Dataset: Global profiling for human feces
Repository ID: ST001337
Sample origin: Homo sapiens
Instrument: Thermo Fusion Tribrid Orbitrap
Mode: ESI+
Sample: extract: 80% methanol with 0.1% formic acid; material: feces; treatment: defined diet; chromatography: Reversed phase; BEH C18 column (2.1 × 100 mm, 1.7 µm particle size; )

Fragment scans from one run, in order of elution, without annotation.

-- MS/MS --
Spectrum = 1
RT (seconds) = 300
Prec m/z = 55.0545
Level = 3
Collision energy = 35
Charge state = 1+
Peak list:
50.1851=0.64,50.5945=0.80,50.8308=0.69,51.3038=0.93,51.4431=1.00,52.0982=0.81,52.9155=0.67

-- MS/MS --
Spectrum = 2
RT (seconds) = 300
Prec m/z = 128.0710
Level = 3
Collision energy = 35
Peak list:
78.0538=1.00

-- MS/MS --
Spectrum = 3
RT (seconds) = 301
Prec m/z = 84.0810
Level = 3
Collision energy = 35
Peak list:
55.0545=0.05,56.0497=0.39,56.4442=0.02,67.0541=0.04,69.0582=0.03,75.7171=0.02,82.0653=0.07,84.0809=1.00

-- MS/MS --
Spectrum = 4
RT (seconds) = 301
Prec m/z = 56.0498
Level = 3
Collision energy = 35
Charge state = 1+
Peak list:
50.3634=0.87,52.4714=0.93,52.7765=0.94,53.2829=1.00,54.4590=0.86

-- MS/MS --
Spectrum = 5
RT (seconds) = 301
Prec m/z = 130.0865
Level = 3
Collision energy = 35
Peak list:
127.9985=1.00

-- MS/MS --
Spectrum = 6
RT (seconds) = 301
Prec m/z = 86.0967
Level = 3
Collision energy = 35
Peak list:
54.7476=1.00

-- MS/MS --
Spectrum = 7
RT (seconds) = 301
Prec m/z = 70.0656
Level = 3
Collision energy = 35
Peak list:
51.2276=0.86,52.7150=0.89,55.1348=0.91,56.3694=0.83,58.9867=1.00,59.1361=0.83,62.0913=0.86,62.6870=0.87,
63.0712=0.94,68.1635=0.87

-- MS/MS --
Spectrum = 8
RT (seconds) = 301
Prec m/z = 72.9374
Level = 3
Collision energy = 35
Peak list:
50.7665=0.18,55.9349=0.35,72.9371=1.00

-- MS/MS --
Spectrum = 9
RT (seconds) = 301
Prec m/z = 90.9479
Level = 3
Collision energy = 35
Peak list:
53.1957=0.64,53.4349=0.66,54.6408=0.58,65.8913=0.73,72.9376=1.00,75.7523=0.57,77.3733=0.65,79.8679=0.60,
82.5237=0.71,84.0789=0.68

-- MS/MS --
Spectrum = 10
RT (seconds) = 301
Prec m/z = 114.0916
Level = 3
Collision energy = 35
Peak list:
50.4091=0.91,52.7864=1.00,56.9251=0.84,59.2593=0.86,60.0818=0.85,73.5053=0.85,87.6693=0.80,88.3481=0.81,
91.8416=0.87,110.4601=0.93

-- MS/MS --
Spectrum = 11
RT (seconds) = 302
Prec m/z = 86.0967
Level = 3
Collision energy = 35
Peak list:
58.0322=0.84,58.8522=0.93,76.3771=0.87,86.0964=1.00

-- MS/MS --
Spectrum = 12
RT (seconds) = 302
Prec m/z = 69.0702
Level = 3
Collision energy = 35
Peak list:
50.4743=0.81,58.6838=0.72,62.9956=0.83,63.2500=0.68,63.2787=1.00,64.8210=0.66,66.5621=0.64

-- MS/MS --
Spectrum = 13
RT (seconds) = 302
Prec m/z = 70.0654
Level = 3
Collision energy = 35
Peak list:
50.5372=0.06,70.0654=1.00

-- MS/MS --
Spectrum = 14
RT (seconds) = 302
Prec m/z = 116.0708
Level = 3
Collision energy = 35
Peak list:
54.7937=1.00,76.3636=0.97,81.7617=0.80

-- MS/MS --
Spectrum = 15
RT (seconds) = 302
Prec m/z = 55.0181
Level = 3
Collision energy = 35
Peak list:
50.4812=0.88,52.0324=0.94,52.5249=1.00

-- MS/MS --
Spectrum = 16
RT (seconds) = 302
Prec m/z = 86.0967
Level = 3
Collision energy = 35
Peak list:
52.1785=0.15,76.3257=0.16,86.0965=1.00

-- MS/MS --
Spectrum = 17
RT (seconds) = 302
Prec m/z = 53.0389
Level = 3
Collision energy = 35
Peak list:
50.1125=1.00

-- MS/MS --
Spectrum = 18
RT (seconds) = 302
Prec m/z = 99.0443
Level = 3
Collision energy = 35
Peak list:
51.7977=0.92,51.8257=0.86,57.1865=1.00,63.1371=0.97,71.7418=0.91,77.3189=0.93,79.0382=0.88,80.7504=0.90,
91.4982=0.94,93.8921=0.87

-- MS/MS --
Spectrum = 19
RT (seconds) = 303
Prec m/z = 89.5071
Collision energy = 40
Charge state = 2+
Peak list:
55.9348=0.22,72.0447=0.10,72.0812=0.15,72.9375=1.00,77.9991=0.17,87.0042=0.18,99.9483=0.09,113.9639=0.87,
131.9745=0.07,178.2736=0.10

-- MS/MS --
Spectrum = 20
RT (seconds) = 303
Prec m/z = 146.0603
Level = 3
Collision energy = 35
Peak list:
52.2772=0.02,87.3971=0.02,91.0547=0.05,111.2057=0.03,113.2695=0.02,118.0661=0.04,128.0497=0.72,146.0600=1.00

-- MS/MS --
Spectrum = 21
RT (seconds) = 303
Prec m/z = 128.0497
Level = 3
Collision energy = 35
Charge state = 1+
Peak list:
75.0233=0.13,77.0388=0.43,91.0548=0.19,95.0496=0.22,101.0385=0.36,119.0499=0.28,128.0495=1.00

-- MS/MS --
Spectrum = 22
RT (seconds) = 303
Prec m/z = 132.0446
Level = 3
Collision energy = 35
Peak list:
82.3968=0.32,104.0499=1.00,132.0448=0.87

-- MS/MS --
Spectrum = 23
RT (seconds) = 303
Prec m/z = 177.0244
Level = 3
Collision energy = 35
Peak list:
148.1718=1.00,177.0226=0.73

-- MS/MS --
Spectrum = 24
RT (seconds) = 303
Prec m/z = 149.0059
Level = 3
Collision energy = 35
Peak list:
60.1509=0.19,98.4106=0.18,113.3601=0.17,121.0109=1.00

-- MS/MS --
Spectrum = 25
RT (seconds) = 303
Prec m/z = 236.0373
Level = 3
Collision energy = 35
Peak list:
100.4324=0.28,148.1757=0.67,153.2816=0.31,164.5584=0.32,167.5898=0.33,178.2769=1.00,180.9439=0.33,224.7952=0.34

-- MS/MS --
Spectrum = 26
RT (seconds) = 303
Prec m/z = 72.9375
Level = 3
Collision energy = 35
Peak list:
55.9348=0.34,72.9374=1.00

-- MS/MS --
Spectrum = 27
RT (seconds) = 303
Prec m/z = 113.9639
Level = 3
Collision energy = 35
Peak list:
67.9991=0.13,72.9373=1.00,101.8878=0.11

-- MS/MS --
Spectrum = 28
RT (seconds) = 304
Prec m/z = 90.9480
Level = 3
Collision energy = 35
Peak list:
53.9497=0.27,59.2571=0.31,72.9376=1.00

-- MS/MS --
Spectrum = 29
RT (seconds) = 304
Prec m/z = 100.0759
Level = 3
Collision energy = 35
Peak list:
55.0545=0.12,56.0499=0.36,77.7396=0.07,82.0657=0.11,85.4331=0.07,85.4927=0.08,100.0760=1.00

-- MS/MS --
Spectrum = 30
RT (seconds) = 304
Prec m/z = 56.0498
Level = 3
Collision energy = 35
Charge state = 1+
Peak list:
56.0496=1.00,56.1376=0.28

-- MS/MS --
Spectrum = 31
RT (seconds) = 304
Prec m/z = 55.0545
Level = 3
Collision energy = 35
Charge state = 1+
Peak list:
50.4696=0.86,51.5490=0.98,52.4892=1.00

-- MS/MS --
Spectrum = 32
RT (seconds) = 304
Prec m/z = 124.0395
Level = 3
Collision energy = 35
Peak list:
60.2313=0.05,78.0339=0.32,80.0497=0.45,96.0446=0.10,124.0396=1.00

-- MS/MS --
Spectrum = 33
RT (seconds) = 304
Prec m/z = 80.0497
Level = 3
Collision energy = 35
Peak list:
50.1446=0.02,50.3315=0.02,53.0389=0.16,80.0497=1.00

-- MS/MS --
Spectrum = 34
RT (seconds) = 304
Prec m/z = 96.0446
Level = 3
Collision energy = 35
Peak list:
51.9641=0.05,57.1070=0.05,68.0497=0.09,78.0342=0.15,96.0445=1.00

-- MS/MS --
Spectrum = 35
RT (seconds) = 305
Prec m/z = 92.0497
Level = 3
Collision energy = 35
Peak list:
52.7759=0.89,57.8322=0.88,59.6718=0.90,60.2794=0.92,64.5504=0.83,69.0432=0.90,71.3282=0.97,78.5125=0.91,
82.3917=1.00,89.0876=1.00

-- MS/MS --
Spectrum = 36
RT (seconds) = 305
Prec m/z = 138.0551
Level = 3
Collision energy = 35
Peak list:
51.7296=0.93,52.2558=0.92,58.6298=0.92,65.2870=0.92,66.8630=0.92,83.0489=0.91,84.4012=0.91,84.4774=1.00,
93.8463=0.95,98.0622=0.95

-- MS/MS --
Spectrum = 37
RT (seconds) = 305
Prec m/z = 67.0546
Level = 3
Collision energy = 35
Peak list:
54.2148=0.87,54.7749=0.83,55.6806=0.89,55.9192=0.93,60.9452=0.85,64.8570=0.76,65.4655=1.00

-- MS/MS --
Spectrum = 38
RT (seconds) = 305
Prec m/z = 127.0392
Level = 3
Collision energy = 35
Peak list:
50.5070=0.03,53.0390=0.11,109.0281=0.07,127.0390=1.00

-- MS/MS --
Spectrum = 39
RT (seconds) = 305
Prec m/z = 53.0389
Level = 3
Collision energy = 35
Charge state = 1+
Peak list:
51.0234=1.00

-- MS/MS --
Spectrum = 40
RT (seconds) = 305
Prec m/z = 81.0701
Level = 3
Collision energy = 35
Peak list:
53.0389=1.00,54.3404=0.27,79.0544=0.44,81.0701=0.56

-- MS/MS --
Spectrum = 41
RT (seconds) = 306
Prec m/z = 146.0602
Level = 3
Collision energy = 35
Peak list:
63.4312=0.15,128.0496=0.72,146.0601=1.00

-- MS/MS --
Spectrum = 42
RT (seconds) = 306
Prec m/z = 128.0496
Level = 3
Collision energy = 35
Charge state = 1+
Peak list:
75.0233=0.17,77.0389=0.60,83.1516=0.09,90.4688=0.10,91.0549=0.19,95.0500=0.16,101.0392=0.34,119.0498=0.28,
128.0499=1.00

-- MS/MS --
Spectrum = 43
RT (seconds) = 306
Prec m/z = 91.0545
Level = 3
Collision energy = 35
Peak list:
65.0389=0.46,91.0541=1.00

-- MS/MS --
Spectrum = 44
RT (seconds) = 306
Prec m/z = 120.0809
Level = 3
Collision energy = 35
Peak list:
54.9468=0.03,75.9831=0.03,77.0390=0.10,91.0548=0.21,91.1930=0.03,93.0697=0.18,95.0493=0.11,103.0544=1.00,
120.0810=0.59

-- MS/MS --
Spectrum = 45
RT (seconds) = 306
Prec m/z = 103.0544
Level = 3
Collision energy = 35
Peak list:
63.9374=0.33,77.0385=0.81,95.0496=0.77,103.0549=1.00

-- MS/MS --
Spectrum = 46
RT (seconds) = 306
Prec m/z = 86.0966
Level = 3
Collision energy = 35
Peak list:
67.1986=1.00

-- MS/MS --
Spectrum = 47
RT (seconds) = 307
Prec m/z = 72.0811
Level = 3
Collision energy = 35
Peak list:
53.1258=0.05,55.0546=0.19,56.0498=0.15,57.0576=0.30,66.2260=0.05,70.0655=0.16,72.0810=1.00

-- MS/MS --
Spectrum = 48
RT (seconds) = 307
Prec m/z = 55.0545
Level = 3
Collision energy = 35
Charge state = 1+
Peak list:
51.0965=1.00

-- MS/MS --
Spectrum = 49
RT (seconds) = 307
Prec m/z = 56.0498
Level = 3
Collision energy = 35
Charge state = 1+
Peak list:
56.0493=1.00

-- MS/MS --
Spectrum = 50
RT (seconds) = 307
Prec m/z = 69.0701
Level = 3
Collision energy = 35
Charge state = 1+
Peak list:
53.1800=0.95,53.6474=0.91,54.3443=0.79,54.7841=0.77,55.8867=0.85,57.0633=0.89,58.8419=0.79,59.1111=0.87,
59.5205=1.00,64.8989=0.77

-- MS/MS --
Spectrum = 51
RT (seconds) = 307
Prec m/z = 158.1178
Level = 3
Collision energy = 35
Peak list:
54.0041=0.88,103.0142=0.83,148.1899=1.00

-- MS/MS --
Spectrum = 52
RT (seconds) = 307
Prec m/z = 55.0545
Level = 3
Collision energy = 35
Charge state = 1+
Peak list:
53.7698=0.63,54.5069=0.60,54.8777=1.00

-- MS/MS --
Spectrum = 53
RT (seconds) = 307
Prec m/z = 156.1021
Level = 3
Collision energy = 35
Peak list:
51.6859=0.74,60.7916=1.00

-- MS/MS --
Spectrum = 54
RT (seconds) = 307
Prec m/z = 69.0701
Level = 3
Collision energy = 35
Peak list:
53.0332=0.92,53.0845=1.00,53.3278=0.83,55.8615=0.84,56.9438=0.86,60.6073=0.72,61.7725=0.89,62.2317=0.84,
62.5791=0.79

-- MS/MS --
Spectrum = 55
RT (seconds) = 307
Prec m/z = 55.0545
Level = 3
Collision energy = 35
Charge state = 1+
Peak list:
50.2610=0.93,52.4492=1.00

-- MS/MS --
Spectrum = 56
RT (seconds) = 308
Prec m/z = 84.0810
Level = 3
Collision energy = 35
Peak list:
50.3948=0.02,55.0545=0.06,56.0498=0.38,69.0578=0.03,82.0654=0.09,84.0810=1.00

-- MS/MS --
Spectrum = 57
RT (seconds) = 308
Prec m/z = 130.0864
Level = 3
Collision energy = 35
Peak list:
51.0028=0.73,78.4525=0.72,84.0821=1.00,95.8732=0.83

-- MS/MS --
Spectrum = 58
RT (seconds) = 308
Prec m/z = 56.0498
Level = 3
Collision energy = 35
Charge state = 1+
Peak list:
50.1313=0.82,50.8918=0.75,51.5117=0.71,52.6947=0.71,53.1527=0.72,53.4688=1.00,53.7500=0.62

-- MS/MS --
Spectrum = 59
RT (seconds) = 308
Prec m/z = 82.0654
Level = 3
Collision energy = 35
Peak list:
55.0545=1.00,82.0656=0.61

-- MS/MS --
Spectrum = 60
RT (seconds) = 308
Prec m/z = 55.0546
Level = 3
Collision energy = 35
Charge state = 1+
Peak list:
50.0450=0.79,50.3819=1.00

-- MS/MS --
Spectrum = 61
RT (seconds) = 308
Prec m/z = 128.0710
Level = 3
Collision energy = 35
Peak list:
60.5023=0.95,118.7911=0.92,121.6259=1.00

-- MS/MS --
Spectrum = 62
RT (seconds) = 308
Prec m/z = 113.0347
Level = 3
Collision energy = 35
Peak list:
60.3858=1.00,67.5138=0.86,69.3688=0.89,74.3238=0.86,78.1231=0.88,81.9758=0.85,98.7324=0.96,103.4214=0.94,
107.8183=0.97,110.1483=0.85

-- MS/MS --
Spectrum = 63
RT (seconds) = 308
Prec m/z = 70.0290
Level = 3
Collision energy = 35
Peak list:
52.3318=0.71,52.4566=0.83,54.1012=0.69,54.1081=0.74,54.3138=0.84,54.9014=0.94,59.4782=1.00,59.7525=0.70,
64.5172=0.81,64.8518=0.95

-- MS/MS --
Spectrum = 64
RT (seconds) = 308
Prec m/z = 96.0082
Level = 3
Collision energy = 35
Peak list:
55.0548=0.83,76.9482=0.69,84.9979=0.66,96.0088=1.00

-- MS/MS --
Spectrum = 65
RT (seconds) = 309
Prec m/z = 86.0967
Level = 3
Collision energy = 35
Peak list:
67.4234=0.75,86.0966=1.00

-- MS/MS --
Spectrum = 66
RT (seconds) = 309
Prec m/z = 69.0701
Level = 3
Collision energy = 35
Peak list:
50.0996=0.74,50.1192=0.82,51.6790=1.00,64.4703=0.96

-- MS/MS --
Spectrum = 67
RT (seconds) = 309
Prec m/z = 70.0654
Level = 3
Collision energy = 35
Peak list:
67.0630=0.06,70.0654=1.00

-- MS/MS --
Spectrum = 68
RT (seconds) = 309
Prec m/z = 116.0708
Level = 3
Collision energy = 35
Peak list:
58.2249=1.00,75.0934=0.83,82.7594=0.92,88.8909=0.93,93.8004=0.95,98.3588=0.98,100.2646=0.94,102.8698=0.82,
109.3513=0.86,114.1296=0.90

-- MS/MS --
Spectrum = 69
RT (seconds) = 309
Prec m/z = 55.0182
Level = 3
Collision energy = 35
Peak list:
50.4302=0.68,52.2732=1.00,52.2861=0.80

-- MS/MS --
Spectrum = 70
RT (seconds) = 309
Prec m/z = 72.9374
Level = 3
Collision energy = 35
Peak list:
55.9346=0.51,69.3784=0.25,72.9377=1.00

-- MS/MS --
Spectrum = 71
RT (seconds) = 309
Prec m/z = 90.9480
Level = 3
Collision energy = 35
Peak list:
72.9372=1.00

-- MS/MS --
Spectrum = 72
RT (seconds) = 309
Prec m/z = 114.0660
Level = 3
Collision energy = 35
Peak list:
51.6357=0.95,54.9457=0.82,68.2390=0.83,71.7552=0.82,74.4288=0.91,78.6732=0.95,89.5145=0.91,95.8988=1.00,
99.9142=0.83,101.8872=0.97

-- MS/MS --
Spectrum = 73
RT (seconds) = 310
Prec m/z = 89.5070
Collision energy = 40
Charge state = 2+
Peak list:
55.9346=0.22,72.0446=0.08,72.0811=0.12,72.9374=1.00,77.9991=0.14,87.0044=0.18,99.9484=0.10,113.9639=0.94,
131.9743=0.05,178.2741=0.09

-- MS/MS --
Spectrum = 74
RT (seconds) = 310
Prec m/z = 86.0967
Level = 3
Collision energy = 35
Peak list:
86.0969=1.00

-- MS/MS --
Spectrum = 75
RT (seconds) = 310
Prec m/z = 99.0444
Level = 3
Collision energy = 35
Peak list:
50.9141=0.92,58.0385=0.80,58.1302=0.84,60.3858=0.84,62.1138=1.00,65.1147=0.83,72.5163=0.81,84.2507=0.79,
85.7973=0.79,85.8083=0.96

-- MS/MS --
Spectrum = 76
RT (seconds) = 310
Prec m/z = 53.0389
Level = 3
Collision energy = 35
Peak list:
50.4057=1.00

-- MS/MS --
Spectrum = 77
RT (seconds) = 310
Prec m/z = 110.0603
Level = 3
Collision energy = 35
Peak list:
107.0013=0.26,110.0604=1.00

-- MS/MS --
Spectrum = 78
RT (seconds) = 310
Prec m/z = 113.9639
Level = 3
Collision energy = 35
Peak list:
50.7711=0.18,55.9086=0.23,72.9373=1.00,83.2440=0.20

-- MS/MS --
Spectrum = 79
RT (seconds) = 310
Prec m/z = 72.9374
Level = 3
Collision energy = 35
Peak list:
58.1871=0.33,72.9378=1.00

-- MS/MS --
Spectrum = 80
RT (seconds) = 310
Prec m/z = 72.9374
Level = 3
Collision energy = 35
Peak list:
55.9346=0.25,70.5227=0.15,72.9373=1.00

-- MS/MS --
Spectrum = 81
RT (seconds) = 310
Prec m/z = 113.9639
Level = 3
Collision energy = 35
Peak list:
72.9373=1.00,86.0829=0.12

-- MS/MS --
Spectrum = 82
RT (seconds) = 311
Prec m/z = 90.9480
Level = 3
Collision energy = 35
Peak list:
72.9375=1.00,83.0058=0.29

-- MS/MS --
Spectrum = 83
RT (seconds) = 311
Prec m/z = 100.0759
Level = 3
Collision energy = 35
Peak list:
55.0548=0.10,56.0496=0.46,82.0652=0.10,100.0758=1.00

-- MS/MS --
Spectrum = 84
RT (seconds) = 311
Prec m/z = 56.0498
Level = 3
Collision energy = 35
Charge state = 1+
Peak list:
56.0499=1.00

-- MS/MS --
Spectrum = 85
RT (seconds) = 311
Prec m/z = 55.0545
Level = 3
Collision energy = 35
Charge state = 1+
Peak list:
54.5976=1.00

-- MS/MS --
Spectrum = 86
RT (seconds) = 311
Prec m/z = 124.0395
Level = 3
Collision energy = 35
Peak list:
53.0387=0.06,78.0340=0.25,80.0496=0.51,96.0450=0.16,111.0326=0.05,124.0395=1.00

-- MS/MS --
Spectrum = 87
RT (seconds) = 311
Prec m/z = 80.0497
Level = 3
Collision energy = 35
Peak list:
53.0387=0.13,80.0497=1.00

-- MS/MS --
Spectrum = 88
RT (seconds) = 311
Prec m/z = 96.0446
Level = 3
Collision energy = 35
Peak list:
60.7017=0.05,68.0507=0.08,78.0349=0.19,96.0446=1.00

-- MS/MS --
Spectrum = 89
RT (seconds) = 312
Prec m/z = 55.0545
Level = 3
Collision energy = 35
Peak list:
53.6823=0.93,54.5645=1.00

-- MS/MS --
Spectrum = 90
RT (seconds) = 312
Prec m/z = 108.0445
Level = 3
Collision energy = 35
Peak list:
53.0386=1.00,80.0495=0.99

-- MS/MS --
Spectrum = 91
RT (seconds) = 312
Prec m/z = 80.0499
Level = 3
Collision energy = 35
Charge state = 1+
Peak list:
53.0393=1.00,58.5615=0.73,67.2000=0.66,80.0496=1.00

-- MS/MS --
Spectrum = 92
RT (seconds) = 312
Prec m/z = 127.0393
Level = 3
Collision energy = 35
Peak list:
53.0390=0.12,109.0282=0.06,127.0389=1.00

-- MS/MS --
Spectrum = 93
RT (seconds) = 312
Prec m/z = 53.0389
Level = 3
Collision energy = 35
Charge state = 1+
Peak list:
51.0232=1.00,53.0387=0.46

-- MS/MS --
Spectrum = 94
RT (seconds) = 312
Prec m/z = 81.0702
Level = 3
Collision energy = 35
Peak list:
53.0388=0.99,79.0544=1.00,81.0703=0.92

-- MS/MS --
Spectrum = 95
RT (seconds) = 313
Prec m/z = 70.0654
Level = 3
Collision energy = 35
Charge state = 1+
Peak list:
51.0232=0.60,61.7743=0.39,70.0654=1.00

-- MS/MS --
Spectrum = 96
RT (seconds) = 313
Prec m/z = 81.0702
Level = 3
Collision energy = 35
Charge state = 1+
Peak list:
53.0390=0.53,57.4096=0.45,65.3181=0.45,75.0586=0.52,79.0549=1.00,81.0708=0.84

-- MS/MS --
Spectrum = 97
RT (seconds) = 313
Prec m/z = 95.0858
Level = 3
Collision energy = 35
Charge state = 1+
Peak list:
55.0546=0.70,67.0547=1.00,78.8418=0.29,95.0864=0.57

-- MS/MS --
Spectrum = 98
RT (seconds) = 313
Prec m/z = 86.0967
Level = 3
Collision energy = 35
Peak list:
64.5049=0.16,86.0968=1.00

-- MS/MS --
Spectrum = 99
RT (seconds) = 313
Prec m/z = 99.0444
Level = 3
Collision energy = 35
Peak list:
58.5377=1.00

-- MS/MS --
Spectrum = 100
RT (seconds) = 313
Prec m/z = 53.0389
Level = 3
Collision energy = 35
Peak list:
51.6682=0.86,52.0533=0.75,52.3746=0.85,52.5229=1.00,52.5996=0.77,53.0390=0.93

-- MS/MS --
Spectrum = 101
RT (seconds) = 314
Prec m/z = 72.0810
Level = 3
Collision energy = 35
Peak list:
55.0546=0.25,56.0499=0.13,57.0576=0.26,70.0653=0.14,72.0811=1.00

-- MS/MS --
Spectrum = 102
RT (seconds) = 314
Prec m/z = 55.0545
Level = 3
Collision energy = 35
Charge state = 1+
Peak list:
50.8582=0.72,51.4552=0.65,51.8957=1.00

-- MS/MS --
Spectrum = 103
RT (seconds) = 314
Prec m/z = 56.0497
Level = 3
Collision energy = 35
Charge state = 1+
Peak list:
51.9088=1.00,52.1508=0.95

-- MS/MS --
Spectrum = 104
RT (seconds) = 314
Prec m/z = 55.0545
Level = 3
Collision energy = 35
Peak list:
51.0236=1.00

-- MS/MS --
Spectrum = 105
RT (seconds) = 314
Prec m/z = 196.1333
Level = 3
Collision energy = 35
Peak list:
77.6268=0.38,118.3771=0.36,148.1888=0.54,178.2923=1.00

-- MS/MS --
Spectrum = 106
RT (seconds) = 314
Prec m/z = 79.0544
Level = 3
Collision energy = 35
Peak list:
75.4777=0.97,77.0389=1.00

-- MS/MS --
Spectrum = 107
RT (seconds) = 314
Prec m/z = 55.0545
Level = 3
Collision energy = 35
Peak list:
50.0092=1.00

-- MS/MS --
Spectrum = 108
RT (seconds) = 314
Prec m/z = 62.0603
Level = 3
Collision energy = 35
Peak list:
61.6748=1.00

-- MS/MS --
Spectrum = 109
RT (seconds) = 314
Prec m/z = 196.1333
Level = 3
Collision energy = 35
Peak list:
55.7702=0.77,84.1004=0.94,88.2176=0.70,91.0003=0.75,91.6793=0.77,116.1517=1.00,128.0477=0.77

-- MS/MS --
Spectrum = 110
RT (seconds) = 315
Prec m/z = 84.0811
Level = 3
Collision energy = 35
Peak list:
55.0547=0.06,56.0496=0.37,64.7610=0.02,69.0577=0.02,82.0655=0.07,84.0809=1.00

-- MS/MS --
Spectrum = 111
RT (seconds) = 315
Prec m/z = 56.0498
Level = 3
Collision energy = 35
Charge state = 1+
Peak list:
50.2386=0.66,51.8594=0.70,51.8823=0.92,53.7011=0.63,54.2769=0.81,56.0506=1.00

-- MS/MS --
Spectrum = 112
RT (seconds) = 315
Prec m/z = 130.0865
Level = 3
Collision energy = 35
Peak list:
56.4946=0.79,61.4534=0.85,65.8493=0.82,81.1566=0.83,81.5139=0.80,84.5299=0.85,88.5000=1.00,100.7149=0.83,
111.0144=0.89,117.6183=0.79

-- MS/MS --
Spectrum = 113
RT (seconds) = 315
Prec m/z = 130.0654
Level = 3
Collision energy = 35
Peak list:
94.1732=0.07,103.0538=0.18,130.0656=1.00

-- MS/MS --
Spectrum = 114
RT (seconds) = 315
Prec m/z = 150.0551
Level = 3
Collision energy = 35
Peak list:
53.0391=0.30,67.0544=1.00,74.4621=0.20,94.0656=0.93,101.8279=0.21,122.0606=0.47,123.3173=0.23,148.1624=0.22

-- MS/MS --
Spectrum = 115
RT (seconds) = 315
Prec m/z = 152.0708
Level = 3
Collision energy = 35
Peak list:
70.4589=0.08,96.0803=0.10,112.6735=0.09,124.0767=0.15,134.0600=1.00,152.0675=0.14

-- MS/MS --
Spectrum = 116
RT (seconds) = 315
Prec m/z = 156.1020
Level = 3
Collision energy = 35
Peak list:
51.3532=0.66,62.8263=0.73,122.2939=0.68,148.1851=1.00

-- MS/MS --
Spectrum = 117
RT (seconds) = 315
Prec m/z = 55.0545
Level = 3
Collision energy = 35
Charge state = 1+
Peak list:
50.3214=1.00,50.5761=0.84,52.6314=0.88,53.4811=0.86

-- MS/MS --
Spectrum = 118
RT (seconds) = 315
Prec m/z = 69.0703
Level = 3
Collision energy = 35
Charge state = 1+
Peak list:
51.7681=0.93,53.8397=0.87,58.0558=0.92,59.0828=0.83,59.8158=0.88,60.1097=1.00,61.5887=0.97,63.3484=0.83,
64.7059=0.96
